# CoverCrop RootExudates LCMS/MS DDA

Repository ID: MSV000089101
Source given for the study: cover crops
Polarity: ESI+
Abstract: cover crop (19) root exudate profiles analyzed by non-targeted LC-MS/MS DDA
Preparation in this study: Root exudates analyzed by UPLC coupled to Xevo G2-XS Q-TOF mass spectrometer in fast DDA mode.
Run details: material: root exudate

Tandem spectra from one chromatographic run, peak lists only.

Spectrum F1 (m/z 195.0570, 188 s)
|M/Z|Rel. Int. [%]|
|:---|:---|
|69.047|19|
|89.038|15|
|108.051|17|
|109.051|11|
|110.070|58|
|117.036|13|
|138.064|100|
|138.073|98|
|139.069|11|
|177.143|13|

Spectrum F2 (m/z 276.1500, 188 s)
|M/Z|Rel. Int. [%]|
|:---|:---|
|79.053|5|
|96.082|8|
|98.092|5|
|98.100|16|
|101.060|100|
|114.090|5|
|121.093|8|
|138.133|10|
|156.139|54|
|156.146|21|

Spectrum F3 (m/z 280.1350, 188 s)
|M/Z|Rel. Int. [%]|
|:---|:---|
|91.056|100|
|117.062|18|
|119.093|13|
|121.082|17|
|144.081|16|
|190.159|14|
|201.051|17|
|202.051|65|
|234.176|18|
|262.143|23|

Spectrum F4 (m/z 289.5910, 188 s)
|M/Z|Rel. Int. [%]|
|:---|:---|
|91.054|18|
|95.066|18|
|110.072|100|
|110.082|17|
|118.065|36|
|130.064|30|
|132.079|30|
|132.087|22|
|136.076|30|
|156.077|40|

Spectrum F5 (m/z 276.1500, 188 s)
|M/Z|Rel. Int. [%]|
|:---|:---|
|96.083|7|
|98.099|19|
|101.060|100|
|114.091|10|
|121.088|8|
|132.081|8|
|156.133|22|
|156.143|32|
|174.150|14|
|259.124|6|

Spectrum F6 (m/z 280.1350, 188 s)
|M/Z|Rel. Int. [%]|
|:---|:---|
|86.099|16|
|91.054|100|
|118.067|22|
|129.067|15|
|144.048|17|
|150.094|18|
|201.046|15|
|202.052|66|
|234.167|14|
|262.148|34|

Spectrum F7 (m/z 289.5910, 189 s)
|M/Z|Rel. Int. [%]|
|:---|:---|
|110.071|100|
|110.078|48|
|118.066|39|
|119.075|18|
|120.082|17|
|130.066|24|
|132.081|36|
|136.075|23|
|156.078|32|
|203.081|11|

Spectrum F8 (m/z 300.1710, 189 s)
|M/Z|Rel. Int. [%]|
|:---|:---|
|89.060|100|
|89.066|35|
|91.054|8|
|95.051|7|
|95.083|6|
|119.051|6|
|133.085|31|
|135.072|8|
|243.085|7|
|273.148|8|

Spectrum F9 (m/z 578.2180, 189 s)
|M/Z|Rel. Int. [%]|
|:---|:---|
|110.072|21|
|156.077|100|
|203.082|7|
|341.126|4|
|376.162|37|
|377.171|3|
|455.170|3|
|560.228|4|
|561.219|5|

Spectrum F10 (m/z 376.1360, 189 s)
|M/Z|Rel. Int. [%]|
|:---|:---|
|93.042|6|
|95.061|7|
|110.070|66|
|110.078|17|
|136.076|41|
|136.083|28|
|140.108|9|
|156.076|100|
|174.149|6|
|193.097|20|

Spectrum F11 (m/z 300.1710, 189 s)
|M/Z|Rel. Int. [%]|
|:---|:---|
|89.060|100|
|91.058|26|
|111.106|17|
|112.110|15|
|133.089|59|
|165.131|13|
|166.076|13|
|169.086|11|
|216.029|12|
|243.087|21|

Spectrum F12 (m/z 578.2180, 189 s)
|M/Z|Rel. Int. [%]|
|:---|:---|
|110.072|18|
|156.077|100|
|157.081|6|
|203.082|10|
|341.127|3|
|376.162|34|
|377.166|5|
|560.228|6|
